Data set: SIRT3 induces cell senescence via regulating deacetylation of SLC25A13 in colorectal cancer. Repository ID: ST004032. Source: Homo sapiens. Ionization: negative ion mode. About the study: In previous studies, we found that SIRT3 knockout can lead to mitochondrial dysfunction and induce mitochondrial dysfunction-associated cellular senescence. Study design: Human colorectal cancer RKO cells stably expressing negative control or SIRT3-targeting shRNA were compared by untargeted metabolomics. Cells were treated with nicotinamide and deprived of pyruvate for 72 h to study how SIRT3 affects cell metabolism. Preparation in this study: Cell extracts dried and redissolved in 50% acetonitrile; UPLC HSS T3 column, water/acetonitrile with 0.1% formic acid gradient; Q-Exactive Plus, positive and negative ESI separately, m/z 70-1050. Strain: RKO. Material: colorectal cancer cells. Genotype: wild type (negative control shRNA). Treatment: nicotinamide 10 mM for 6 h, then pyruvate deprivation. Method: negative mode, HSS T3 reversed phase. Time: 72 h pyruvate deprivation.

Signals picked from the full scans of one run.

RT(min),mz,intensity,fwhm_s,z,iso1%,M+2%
0.49,208.9338,2.3e5,30,-,-,-
0.51,101.0225,1.9e6,18,-,-,-
0.51,122.0228,1.1e6,5,-,-,-
0.52,201.8004,2.5e5,26,-,-,-
0.54,96.9677,1.2e6,7,-,-,-
0.56,252.9150,1.4e6,31,-,-,-
0.56,233.9293,6.5e5,32,-,-,-
0.56,236.9285,3.8e5,29,-,-,-
0.56,269.9053,3.4e5,24,-,-,-
0.56,350.8565,1.8e5,27,-,-,-
0.57,259.8764,4.5e5,21,-,-,-
0.57,348.8578,4.0e5,31,-,-,-
0.57,324.8573,2.7e5,29,-,-,-
0.59,224.9199,9.9e5,30,-,-,-
0.61,241.9101,2.6e5,32,-,-,-
0.64,91.0018,1.3e6,12,-,-,-
0.64,129.0174,8.2e5,12,-,-,-
0.64,115.0381,5.2e5,15,-,-,-
0.64,421.8345,3.2e5,4,-,-,-
0.66,304.9074,2.1e6,5,-,-,-
0.66,148.9479,1.4e6,4,-,-,-
0.66,306.9077,1.1e6,5,-,-,-
0.66,262.9289,1.0e6,4,-,-,-
0.66,150.9451,6.8e5,5,-,-,-
0.66,232.8573,6.6e5,29,-,-,-
0.66,321.8976,4.3e5,4,-,-,-
0.66,203.0032,4.3e5,4,-,-,-
0.66,214.8909,3.9e5,30,-,-,-
0.66,211.9450,3.7e5,4,-,-,-
0.66,234.8543,3.7e5,29,-,-,-
0.66,323.8978,2.9e5,4,-,-,-
0.66,466.8318,2.9e5,4,-,-,-
0.66,128.9661,2.5e5,4,-,-,-
0.66,204.8622,1.8e5,27,-,-,-
0.67,290.9476,1.5e6,4,-,-,-
0.67,156.9611,1.2e6,5,-,-,-
0.67,291.9451,1.1e6,4,-,-,-
0.67,244.9626,7.9e5,3,-,-,-
0.67,102.9868,7.7e5,5,-,-,-
0.67,114.9866,6.6e5,4,-,-,-
